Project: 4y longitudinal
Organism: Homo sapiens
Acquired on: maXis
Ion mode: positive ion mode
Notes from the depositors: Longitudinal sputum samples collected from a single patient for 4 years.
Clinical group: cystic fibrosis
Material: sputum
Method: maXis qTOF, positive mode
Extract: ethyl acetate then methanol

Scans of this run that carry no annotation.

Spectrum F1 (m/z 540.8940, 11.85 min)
m/e,Relative intensity
135.003,0.365
137.056,0.153
158.963,0.305
160.972,0.150
200.955,1.000
223.099,0.163
226.957,0.237
231.028,0.169
256.126,0.144
265.962,0.172
267.121,0.169
270.981,0.147
282.320,0.155
303.153,0.155
345.347,0.158
483.556,0.150
492.547,0.155
538.601,0.158

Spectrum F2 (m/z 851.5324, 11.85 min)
m/e,Relative intensity
158.963,0.505
159.969,0.101
200.954,0.147
207.958,0.106
223.155,0.106
226.952,1.000
305.977,0.114
362.934,0.173
375.939,0.104
404.910,0.121
446.881,0.119
510.899,0.104
511.898,0.119
515.891,0.123
556.829,0.168
570.852,0.104
647.567,0.257
648.574,0.130

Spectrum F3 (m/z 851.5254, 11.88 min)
m/e,Relative intensity
158.966,0.674
159.964,0.126
184.072,0.195
189.145,0.140
200.948,0.128
226.953,1.000
242.963,0.190
247.047,0.154
362.933,0.119
430.912,0.138
446.905,0.241
534.849,0.122
537.000,0.161
647.564,0.227
648.553,0.140
744.791,0.135
849.646,0.122
851.515,0.131

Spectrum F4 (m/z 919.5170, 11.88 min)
m/e,Relative intensity
150.129,0.066
158.963,0.319
198.982,0.091
226.954,1.000
227.960,0.072
294.944,0.138
296.951,0.064
377.990,0.094
430.942,0.078
446.898,0.100
513.994,0.100
515.891,0.086
537.928,0.072
582.884,0.074
647.551,0.096
648.564,0.243
739.992,0.094
872.550,0.073

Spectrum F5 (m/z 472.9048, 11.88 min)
m/e,Relative intensity
129.987,0.701
130.990,0.166
135.003,0.237
158.963,0.224
161.015,0.178
163.080,0.170
172.112,0.195
175.948,0.191
197.981,0.166
200.951,1.000
223.090,0.158
226.950,0.149
338.246,0.195
339.389,0.203
413.288,0.145
461.776,0.195
471.319,0.253
471.388,0.120

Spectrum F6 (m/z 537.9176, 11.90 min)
m/e,Relative intensity
122.097,0.232
123.044,0.164
158.967,0.184
174.954,0.228
191.064,0.276
193.086,0.160
197.975,0.412
200.953,1.000
226.952,0.228
254.285,0.232
264.969,0.236
266.962,0.200
268.930,0.176
283.130,0.224
431.344,0.180
494.530,0.160
497.364,0.152
535.334,0.220

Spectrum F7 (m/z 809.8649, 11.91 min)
m/e,Relative intensity
107.073,0.118
134.098,0.142
150.129,1.000
158.974,0.168
184.075,0.344
226.951,0.316
242.929,0.154
265.961,0.176
268.966,0.126
278.152,0.114
336.930,0.222
362.936,0.136
430.917,0.136
469.944,0.114
534.858,0.124
629.808,0.116
683.525,0.190
808.035,0.134

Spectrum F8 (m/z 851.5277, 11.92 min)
m/e,Relative intensity
158.967,0.667
161.030,0.193
226.953,1.000
227.955,0.145
242.923,0.151
255.127,0.142
309.990,0.173
375.927,0.156
430.920,0.159
511.922,0.173
534.858,0.187
568.900,0.140
578.864,0.142
582.884,0.156
603.850,0.145
609.939,0.184
624.809,0.140
647.561,0.349

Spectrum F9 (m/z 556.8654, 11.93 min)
m/e,Relative intensity
90.971,0.281
129.991,0.292
158.962,0.599
162.937,0.286
193.083,0.286
200.955,0.245
216.925,0.641
218.922,0.318
226.954,1.000
252.973,0.375
268.949,0.276
308.901,0.328
320.865,0.276
330.909,0.271
351.215,0.286
352.141,0.297
474.379,0.245
517.352,0.250

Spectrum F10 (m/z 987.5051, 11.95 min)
m/e,Relative intensity
158.963,0.107
200.957,0.092
218.930,0.073
226.953,1.000
294.942,0.146
306.112,0.081
309.986,0.068
362.930,0.219
364.945,0.083
435.857,0.063
474.945,0.066
554.322,0.069
579.918,0.080
638.871,0.066
647.551,0.106
666.644,0.083
668.339,0.073
950.856,0.068

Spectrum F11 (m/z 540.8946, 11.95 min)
m/e,Relative intensity
129.990,0.130
135.006,0.308
148.980,0.133
158.965,0.232
197.978,0.104
200.953,1.000
201.957,0.140
203.001,0.121
207.135,0.104
226.954,0.100
265.965,0.121
269.080,0.137
270.990,0.135
282.283,0.097
290.956,0.100
335.222,0.123
404.211,0.133
494.550,0.130

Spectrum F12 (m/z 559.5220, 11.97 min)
m/e,Relative intensity
129.983,0.059
200.954,0.116
216.924,0.069
226.955,0.075
227.961,0.047
228.957,0.053
284.985,0.063
285.126,0.073
298.926,0.056
357.138,0.096
381.290,0.048
398.871,0.057
422.426,0.052
427.324,0.055
554.900,0.062
556.348,0.048
557.414,0.064
559.520,1.000

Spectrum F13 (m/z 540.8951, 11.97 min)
m/e,Relative intensity
129.985,0.148
135.005,0.514
200.952,1.000
201.952,0.173
202.990,0.199
226.951,0.233
243.948,0.183
254.301,0.170
265.962,0.237
270.979,0.278
271.993,0.148
282.291,0.164
294.139,0.211
298.975,0.148
374.108,0.148
398.883,0.167
425.212,0.170
539.297,0.148

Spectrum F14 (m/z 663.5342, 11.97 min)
m/e,Relative intensity
129.988,0.441
132.991,0.491
158.965,0.458
163.072,0.483
181.088,0.449
226.950,1.000
254.282,0.517
294.941,0.458
309.289,0.466
335.247,0.466
350.939,0.458
352.914,0.491
393.172,0.525
472.902,0.491
551.341,0.491
660.326,0.491
661.490,0.585
661.611,0.449

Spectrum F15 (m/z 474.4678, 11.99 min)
m/e,Relative intensity
130.986,0.327
132.986,1.000
135.001,0.982
180.077,0.509
197.086,0.500
200.950,0.900
226.953,0.782
269.047,0.518
270.980,0.464
298.913,0.382
329.150,0.336
358.228,0.409
361.259,0.427
412.845,0.446
416.239,0.446
429.280,0.418
455.252,0.455
474.465,0.900

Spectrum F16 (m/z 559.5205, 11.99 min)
m/e,Relative intensity
134.023,0.045
181.080,0.072
189.050,0.056
200.162,0.044
200.949,0.063
216.924,0.104
218.918,0.053
226.951,0.162
242.911,0.045
262.900,0.044
283.113,0.052
298.917,0.044
312.891,0.062
313.881,0.046
381.290,0.059
401.315,0.054
557.282,0.068
559.520,1.000

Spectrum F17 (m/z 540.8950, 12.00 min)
m/e,Relative intensity
76.951,0.229
129.994,0.200
130.993,0.145
132.986,0.276
135.002,0.132
152.153,0.168
191.069,0.161
200.952,1.000
205.046,0.126
226.956,0.174
237.105,0.137
270.980,0.126
271.114,0.126
282.280,0.134
282.305,0.216
323.198,0.158
391.898,0.153
393.223,0.134

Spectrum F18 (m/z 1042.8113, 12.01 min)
m/e,Relative intensity
135.000,0.367
226.954,1.000
228.972,0.360
352.901,0.320
362.929,0.667
367.165,0.313
413.272,0.440
430.918,0.560
431.922,0.327
443.930,0.373
498.908,0.320
566.888,0.880
583.864,0.367
634.878,0.767
647.570,0.540
702.864,0.520
703.883,0.353
902.825,0.320

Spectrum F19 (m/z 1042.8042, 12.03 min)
m/e,Relative intensity
226.953,0.459
227.094,0.388
242.929,0.323
265.966,0.323
362.933,0.929
430.917,0.688
435.961,0.312
498.905,0.688
566.891,0.492
634.879,0.699
635.891,1.000
647.542,0.350
702.869,0.596
703.875,0.492
768.500,0.344
770.866,1.000
853.758,0.306
880.546,0.339

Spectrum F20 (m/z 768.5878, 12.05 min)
m/e,Relative intensity
146.980,0.091
158.965,0.272
164.007,0.150
184.076,0.244
202.991,0.097
226.953,1.000
227.959,0.149
294.943,0.218
362.927,0.688
363.934,0.084
401.930,0.095
420.892,0.084
430.918,0.303
709.525,0.117
710.552,0.088
766.575,0.092
766.847,0.156
768.596,0.244

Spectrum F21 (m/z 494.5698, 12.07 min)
m/e,Relative intensity
156.940,0.109
158.021,0.148
158.962,0.207
165.071,0.113
172.120,0.107
172.164,0.101
200.953,0.086
216.932,0.111
226.950,0.357
254.291,0.092
269.309,0.086
270.970,0.101
342.921,0.105
405.292,0.113
430.857,0.107
461.776,0.119
478.506,0.094
494.568,1.000

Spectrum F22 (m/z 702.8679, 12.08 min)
m/e,Relative intensity
129.988,0.035
158.967,0.133
159.971,0.030
166.093,0.036
184.070,0.036
226.953,1.000
227.959,0.067
228.960,0.040
294.940,0.069
339.298,0.069
362.929,0.242
414.904,0.029
430.922,0.087
477.866,0.040
496.220,0.033
502.888,0.030
561.528,0.033
642.483,0.030

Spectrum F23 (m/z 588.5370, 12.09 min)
m/e,Relative intensity
158.965,0.343
200.953,0.433
226.952,0.526
227.955,0.213
249.924,0.213
251.086,0.168
265.965,0.183
266.887,0.198
294.931,0.202
318.080,0.209
336.931,0.392
342.884,0.168
366.053,0.205
408.898,0.164
415.237,0.272
419.168,0.190
420.175,0.284
588.536,1.000

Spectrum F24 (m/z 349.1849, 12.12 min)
m/e,Relative intensity
197.225,0.237
287.227,0.102
349.188,1.000

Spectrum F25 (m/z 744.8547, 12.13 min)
m/e,Relative intensity
150.129,0.301
184.074,0.541
226.951,1.000
319.014,0.281
336.934,0.276
362.923,0.468
401.935,0.342
404.909,0.366
430.917,0.423
469.935,0.524
472.908,0.512
474.949,0.386
540.898,0.313
605.560,0.345
606.542,0.248
689.809,0.248
692.975,0.256
742.574,0.577

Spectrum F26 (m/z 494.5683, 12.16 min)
m/e,Relative intensity
125.133,0.133
135.004,0.128
138.060,0.116
158.966,0.178
187.047,0.133
221.082,0.116
226.953,0.242
232.928,0.123
242.284,0.151
255.123,0.128
289.163,0.121
357.146,0.141
422.892,0.119
427.340,0.131
456.314,0.138
492.560,0.116
492.852,0.141
494.571,1.000

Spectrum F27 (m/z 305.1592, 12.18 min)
m/e,Relative intensity
135.102,0.230
172.081,0.253
174.107,0.063
212.237,1.000
213.243,0.500
260.126,0.276
265.164,0.299
275.150,0.310
284.022,0.207
290.183,0.264
305.157,0.431

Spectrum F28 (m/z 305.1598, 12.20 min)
m/e,Relative intensity
91.055,0.343
160.967,0.035
171.095,0.250
174.018,0.221
212.238,0.541
213.237,0.070
291.184,0.349
305.161,1.000

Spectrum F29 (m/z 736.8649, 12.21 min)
m/e,Relative intensity
150.127,0.190
183.091,0.180
226.953,1.000
325.057,0.221
411.926,0.180
430.908,0.340
431.931,0.177
462.897,0.180
495.799,0.224
516.931,0.190
535.889,0.194
552.968,0.201
589.156,0.190
592.591,0.180
634.872,0.228
639.248,0.214
673.948,0.187
734.582,0.235

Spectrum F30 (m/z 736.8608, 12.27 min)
m/e,Relative intensity
123.036,0.205
158.968,0.246
197.981,0.229
200.952,0.332
226.956,1.000
265.965,0.266
340.949,0.209
430.913,0.275
470.227,0.209
471.898,0.229
498.910,0.217
538.592,0.225
566.885,0.397
634.893,0.234
666.128,0.246
667.527,0.365
692.043,0.221
734.576,0.402

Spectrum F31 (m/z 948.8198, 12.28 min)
m/e,Relative intensity
226.952,1.000
265.971,0.289
325.061,0.269
336.927,0.248
362.932,0.231
401.925,0.372
404.913,0.248
406.954,0.397
430.914,0.599
441.238,0.236
469.931,0.756
472.909,0.339
508.596,0.264
540.889,0.339
605.910,0.360
695.880,0.248
697.898,0.227
835.694,0.240

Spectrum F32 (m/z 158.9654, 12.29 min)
m/e,Relative intensity
129.070,0.320
145.078,0.340
146.083,1.000
146.116,0.433

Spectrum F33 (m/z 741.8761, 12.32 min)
m/e,Relative intensity
132.986,0.200
158.965,0.377
184.070,0.289
200.952,0.357
226.954,1.000
228.956,0.226
265.962,0.449
266.970,0.203
268.968,0.207
336.928,0.613
362.927,0.439
401.940,0.223
441.940,0.210
469.920,0.272
605.538,0.262
675.587,0.213
683.480,0.226
683.517,0.213

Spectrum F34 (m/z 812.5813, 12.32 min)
m/e,Relative intensity
150.130,1.000
151.131,0.133
151.151,0.075
158.966,0.109
184.074,0.224
185.089,0.137
200.956,0.146
226.952,0.209
270.980,0.142
284.018,0.074
336.936,0.074
362.932,0.119
404.918,0.077
406.964,0.076
474.938,0.127
510.845,0.087
746.505,0.076
810.780,0.081

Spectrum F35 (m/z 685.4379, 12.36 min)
m/e,Relative intensity
136.117,0.211
150.134,0.175
226.951,0.180
228.951,0.146
283.083,0.144
325.262,0.152
342.221,0.203
348.011,0.144
349.193,0.211
399.316,0.163
422.888,0.166
430.914,0.149
469.925,0.180
470.930,0.161
472.889,0.149
507.347,0.146
599.924,0.149
685.445,1.000

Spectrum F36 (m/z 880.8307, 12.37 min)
m/e,Relative intensity
129.985,0.164
158.965,0.317
200.954,0.247
226.951,1.000
235.126,0.156
265.969,0.182
294.946,0.146
317.920,0.169
333.953,0.187
336.933,0.249
404.915,0.366
406.955,0.146
469.929,0.174
472.909,0.239
498.923,0.182
608.881,0.255
772.522,0.156
878.598,0.146

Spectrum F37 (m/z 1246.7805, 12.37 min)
m/e,Relative intensity
226.951,1.000
425.224,0.408
430.943,0.324
566.908,0.289
634.876,0.437
770.858,0.373
802.833,0.331
841.919,0.380
906.827,0.359
908.827,0.408
961.009,0.394
983.304,0.324
1042.868,0.296
1110.759,0.458
1111.429,0.373
1112.013,0.317
1130.399,0.345
1141.164,0.416

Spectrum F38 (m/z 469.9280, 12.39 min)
m/e,Relative intensity
90.977,0.561
129.988,0.793
132.989,0.535
158.964,0.733
197.976,0.793
198.984,0.431
200.960,1.000
206.196,0.474
224.102,0.422
226.252,0.629
226.955,0.405
262.903,0.396
273.038,0.396
275.134,0.422
284.884,0.345
301.133,0.483
377.217,0.354
437.225,0.664

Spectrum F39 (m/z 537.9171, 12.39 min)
m/e,Relative intensity
158.969,0.508
160.967,0.251
167.066,0.298
169.032,0.351
185.019,0.257
198.984,0.314
200.953,1.000
226.957,0.309
254.286,0.345
255.292,0.251
265.959,0.550
283.318,0.319
327.116,0.257
366.910,0.319
415.038,0.257
450.508,0.330
535.355,0.283
536.299,0.304

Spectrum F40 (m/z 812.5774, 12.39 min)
m/e,Relative intensity
150.129,1.000
151.130,0.103
158.960,0.124
184.077,0.297
203.039,0.073
226.953,0.237
265.979,0.068
270.980,0.086
336.931,0.128
362.929,0.123
401.982,0.073
404.924,0.158
406.951,0.069
424.871,0.068
430.921,0.127
742.590,0.107
749.474,0.077
812.567,0.100

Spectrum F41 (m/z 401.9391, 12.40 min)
m/e,Relative intensity
121.065,0.453
129.987,1.000
136.119,0.153
152.069,0.248
158.961,0.241
164.928,0.277
197.972,0.307
214.943,0.299
224.940,0.299
226.950,0.299
228.903,0.343
283.267,0.226
284.303,0.124
285.264,0.307
310.319,0.204
345.203,0.336
399.302,0.292
400.315,0.401

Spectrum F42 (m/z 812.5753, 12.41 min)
m/e,Relative intensity
135.102,0.152
150.127,1.000
158.965,0.128
184.075,0.343
226.954,0.241
265.964,0.201
266.962,0.109
336.930,0.403
362.924,0.120
401.942,0.163
404.920,0.210
430.916,0.137
469.922,0.193
472.907,0.139
540.897,0.104
566.910,0.105
742.590,0.112
810.602,0.104

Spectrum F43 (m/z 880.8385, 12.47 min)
m/e,Relative intensity
136.005,0.324
158.969,0.770
217.108,0.705
226.954,0.770
247.172,0.331
419.208,0.360
430.911,1.000
498.904,0.417
541.919,0.360
542.980,0.353
608.879,0.798
610.895,0.439
634.874,0.540
673.930,0.453
702.846,0.518
743.574,0.374
804.813,0.381
809.625,0.410

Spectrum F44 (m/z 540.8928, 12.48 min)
m/e,Relative intensity
129.988,0.193
135.001,0.818
158.973,0.232
197.977,0.375
200.954,1.000
201.961,0.197
203.002,0.266
226.954,0.510
244.881,0.274
254.286,0.270
266.972,0.208
270.980,0.205
271.091,0.239
275.051,0.247
337.924,0.251
397.370,0.193
437.496,0.193
500.280,0.193

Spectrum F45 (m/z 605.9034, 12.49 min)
m/e,Relative intensity
129.990,0.178
197.978,0.198
200.953,1.000
221.965,0.158
226.953,0.218
256.275,0.188
265.965,0.327
266.964,0.152
267.971,0.158
283.127,0.158
294.938,0.162
319.192,0.155
343.187,0.248
491.338,0.208
501.532,0.158
591.235,0.165
603.439,0.162
605.906,0.182

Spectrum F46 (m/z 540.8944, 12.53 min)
m/e,Relative intensity
132.993,0.168
135.005,0.378
137.059,0.150
150.066,0.150
150.136,0.163
158.965,0.283
188.932,0.157
200.953,1.000
226.947,0.223
237.111,0.139
239.123,0.165
242.935,0.155
282.273,0.155
316.025,0.147
367.146,0.136
419.689,0.139
466.858,0.165
538.593,0.213

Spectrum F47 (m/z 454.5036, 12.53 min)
m/e,Relative intensity
167.074,0.194
172.115,0.194
177.095,0.209
189.140,0.168
198.218,0.201
226.252,0.198
230.253,0.363
232.898,0.209
235.142,0.267
238.253,0.179
240.275,0.227
254.281,0.348
258.287,0.234
282.320,0.216
314.209,0.183
436.498,0.483
437.512,0.220
454.503,1.000

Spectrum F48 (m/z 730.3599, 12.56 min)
m/e,Relative intensity
135.004,0.239
150.132,0.243
171.046,0.235
184.973,0.282
197.975,0.314
200.956,0.251
209.188,0.267
226.950,0.400
265.962,0.290
266.988,0.274
337.274,0.757
339.288,0.365
587.546,0.251
591.500,1.000
592.501,0.361
593.509,0.451
686.440,0.369
730.368,0.310

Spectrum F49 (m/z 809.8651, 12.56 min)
m/e,Relative intensity
135.105,0.189
150.128,1.000
158.966,0.398
184.075,0.305
208.002,0.183
226.951,0.892
336.930,0.767
337.284,0.186
362.932,0.314
401.943,0.234
404.911,0.258
469.929,0.296
472.908,0.296
499.052,0.189
603.555,0.258
627.508,0.177
730.375,0.192
742.579,0.210

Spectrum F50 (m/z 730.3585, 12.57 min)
m/e,Relative intensity
148.090,0.228
158.963,0.476
184.073,0.253
216.920,0.206
226.954,0.513
292.295,0.181
337.278,0.510
339.290,0.309
362.942,0.226
392.296,0.396
437.184,0.173
587.552,0.209
591.501,0.368
686.450,0.306
687.457,0.195
688.440,0.189
726.685,0.298
730.356,1.000

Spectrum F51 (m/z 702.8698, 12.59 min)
m/e,Relative intensity
129.988,0.029
158.965,0.152
184.065,0.036
184.084,0.038
226.953,1.000
227.959,0.053
227.992,0.037
228.962,0.030
291.088,0.037
294.940,0.145
320.958,0.034
361.978,0.032
362.929,0.266
364.265,0.084
372.228,0.031
378.935,0.034
430.918,0.094
656.812,0.030

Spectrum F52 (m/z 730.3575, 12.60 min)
m/e,Relative intensity
108.953,0.215
111.118,0.211
129.990,0.215
135.000,0.197
158.963,0.201
216.920,0.243
226.953,0.497
265.966,0.204
325.919,0.197
337.274,0.493
383.240,0.183
430.921,0.246
488.883,0.204
591.500,0.243
592.511,0.437
686.455,0.208
691.535,0.183
730.362,1.000

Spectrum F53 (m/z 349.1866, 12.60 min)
m/e,Relative intensity
122.088,0.303
189.091,0.448
222.184,0.345
293.143,0.228
349.185,1.000

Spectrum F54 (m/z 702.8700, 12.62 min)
m/e,Relative intensity
158.968,0.195
184.067,0.031
206.894,0.042
226.954,1.000
227.955,0.052
278.202,0.034
294.941,0.126
299.198,0.044
325.075,0.039
362.932,0.230
420.326,0.033
430.921,0.099
528.800,0.031
561.500,0.031
587.843,0.033
609.340,0.035
699.481,0.031
699.555,0.035

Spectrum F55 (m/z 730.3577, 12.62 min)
m/e,Relative intensity
158.971,0.186
164.011,0.175
226.951,0.340
265.963,0.229
305.288,0.170
336.933,0.224
337.280,0.278
339.289,0.361
392.294,0.197
417.987,0.183
421.069,0.197
430.914,0.159
456.331,0.164
685.449,0.197
686.444,0.342
687.454,0.178
728.843,0.178
730.362,1.000

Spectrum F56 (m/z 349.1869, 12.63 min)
m/e,Relative intensity
123.095,0.171
209.104,0.207
213.010,0.226
237.108,0.299
291.173,0.366
347.191,0.408
347.273,0.122
349.186,1.000

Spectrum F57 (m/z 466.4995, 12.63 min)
m/e,Relative intensity
129.990,0.224
135.007,0.247
158.965,0.212
188.063,0.239
190.053,0.200
193.055,0.239
200.202,0.169
226.951,0.173
242.250,0.255
243.249,0.129
256.253,0.153
286.209,0.239
329.241,0.263
330.176,0.239
362.300,0.188
463.300,0.141
464.320,0.173
466.503,1.000

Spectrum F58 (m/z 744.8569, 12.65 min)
m/e,Relative intensity
135.002,0.185
164.006,0.169
184.076,0.756
200.954,0.708
226.952,0.440
265.965,0.472
270.977,0.212
336.931,1.000
359.265,0.166
378.912,0.164
404.918,0.370
408.979,0.177
472.904,0.225
537.529,0.206
605.543,0.268
606.566,0.164
683.512,0.177
742.580,0.424

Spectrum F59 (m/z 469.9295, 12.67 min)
m/e,Relative intensity
116.056,0.363
129.989,1.000
172.115,0.384
194.088,0.322
197.981,0.370
198.954,0.377
198.973,0.384
226.951,0.644
247.163,0.397
265.962,0.294
285.146,0.343
291.153,0.315
387.259,0.308
424.186,0.315
427.324,0.294
431.249,0.445
453.368,0.315
467.529,0.418

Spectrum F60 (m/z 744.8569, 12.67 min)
m/e,Relative intensity
146.985,0.201
158.964,0.192
183.097,0.314
184.075,0.994
200.956,0.787
226.951,1.000
265.964,0.729
270.979,0.268
270.988,0.198
294.937,0.338
336.926,0.375
362.927,0.219
404.919,0.189
472.906,0.259
582.884,0.213
684.496,0.302
742.557,0.256
742.592,0.244

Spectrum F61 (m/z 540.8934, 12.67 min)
m/e,Relative intensity
90.977,0.169
129.988,0.189
135.006,0.286
137.056,0.167
158.965,0.270
159.969,0.156
198.959,0.139
200.956,1.000
200.985,0.181
216.077,0.139
226.956,0.611
227.955,0.139
265.964,0.283
270.980,0.217
286.347,0.142
336.931,0.139
436.489,0.139
538.260,0.147

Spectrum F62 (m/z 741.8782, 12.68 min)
m/e,Relative intensity
146.983,0.186
158.969,0.206
183.094,0.199
184.070,0.456
185.068,0.209
226.953,0.564
265.965,0.409
270.335,0.291
333.954,0.267
336.931,1.000
362.928,0.240
401.955,0.193
404.912,0.328
469.916,0.193
559.540,0.230
574.825,0.216
683.503,0.355
738.752,0.193

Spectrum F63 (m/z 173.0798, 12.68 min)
m/e,Relative intensity
117.057,0.105
145.074,1.000
145.157,0.186
146.080,0.297
156.078,0.099
158.101,0.279
159.091,0.128
160.095,0.256
169.094,0.500

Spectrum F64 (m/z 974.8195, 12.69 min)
m/e,Relative intensity
158.964,0.281
226.955,0.937
227.949,0.230
264.265,0.180
270.937,0.180
294.938,0.189
362.934,0.265
430.922,1.000
498.906,0.776
566.895,0.669
567.925,0.180
630.626,0.379
634.885,0.192
635.877,0.205
702.874,0.467
769.598,0.246
919.779,0.221
955.726,0.397

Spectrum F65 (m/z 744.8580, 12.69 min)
m/e,Relative intensity
146.978,0.310
184.075,0.295
226.955,0.724
265.964,0.338
336.930,0.609
362.929,0.419
364.949,0.419
404.919,0.390
406.969,0.633
430.921,0.357
469.929,0.428
472.903,1.000
474.936,0.486
540.889,0.619
605.556,0.543
617.349,0.314
742.556,0.405
744.850,0.329

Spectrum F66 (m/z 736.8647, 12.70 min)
m/e,Relative intensity
158.968,0.565
194.088,0.257
226.952,1.000
227.961,0.220
322.196,0.266
362.942,0.458
381.310,0.215
396.859,0.257
430.916,0.584
437.288,0.229
447.893,0.220
463.908,0.299
465.221,0.308
566.897,0.248
670.548,0.224
734.339,0.294
734.501,0.234
734.803,0.210

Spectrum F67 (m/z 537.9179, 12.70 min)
m/e,Relative intensity
129.988,1.000
158.159,0.278
158.964,0.453
180.141,0.208
197.983,0.583
200.952,0.857
226.951,0.583
230.931,0.204
247.138,0.224
265.965,0.469
268.284,0.237
296.334,0.208
309.139,0.265
311.000,0.216
323.144,0.335
337.068,0.212
535.440,0.306
536.323,0.249

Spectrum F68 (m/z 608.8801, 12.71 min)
m/e,Relative intensity
129.989,0.201
135.004,0.132
150.129,0.110
158.964,0.158
195.112,0.143
200.954,1.000
226.954,0.366
227.958,0.096
242.923,0.132
265.960,0.306
266.965,0.105
268.956,0.100
269.946,0.103
270.979,0.170
310.926,0.100
336.922,0.232
336.944,0.167
351.155,0.110

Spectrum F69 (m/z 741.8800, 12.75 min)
m/e,Relative intensity
146.993,0.210
184.076,0.523
200.953,0.216
226.952,0.527
262.952,0.188
265.966,1.000
268.942,0.320
306.970,0.182
333.953,0.304
336.933,0.605
378.908,0.285
395.900,0.194
404.905,0.420
446.910,0.213
469.923,0.263
538.546,0.179
543.801,0.194
683.503,0.667

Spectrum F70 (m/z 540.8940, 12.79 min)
m/e,Relative intensity
129.988,0.236
130.995,0.109
135.004,0.103
158.966,0.156
200.955,1.000
221.979,0.094
226.954,0.146
254.291,0.137
265.959,0.152
270.977,0.099
282.273,0.103
282.310,0.099
298.913,0.103
329.179,0.128
329.251,0.109
473.322,0.113
488.844,0.111
538.590,0.131

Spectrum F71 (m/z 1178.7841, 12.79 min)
m/e,Relative intensity
362.929,0.388
498.901,0.579
566.876,0.471
634.963,0.455
635.876,0.438
702.865,0.496
750.259,0.545
767.573,0.537
769.614,0.413
770.012,0.372
770.848,0.430
770.923,0.388
839.841,0.636
847.645,0.380
906.821,1.000
977.509,0.479
1017.769,0.438
1042.793,0.421

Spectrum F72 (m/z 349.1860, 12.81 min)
m/e,Relative intensity
148.078,0.173
150.129,0.290
162.090,0.234
232.057,0.225
318.187,0.216
347.210,0.139
349.184,1.000

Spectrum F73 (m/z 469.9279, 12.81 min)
m/e,Relative intensity
129.988,1.000
131.992,0.262
150.127,0.323
158.967,0.328
175.895,0.219
187.036,0.328
197.969,0.426
200.953,0.514
226.956,0.563
236.135,0.197
244.887,0.262
251.096,0.224
279.116,0.273
289.210,0.224
339.165,0.202
385.214,0.202
412.233,0.262
467.544,0.273

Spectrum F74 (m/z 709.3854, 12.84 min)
m/e,Relative intensity
106.949,0.320
135.000,0.309
158.968,0.520
200.955,0.440
226.950,0.577
232.900,0.314
265.962,0.531
295.191,0.337
301.001,0.303
338.971,0.320
362.929,0.423
433.907,0.309
436.878,0.332
439.196,0.326
443.934,0.303
472.925,0.377
664.461,0.411
709.389,1.000
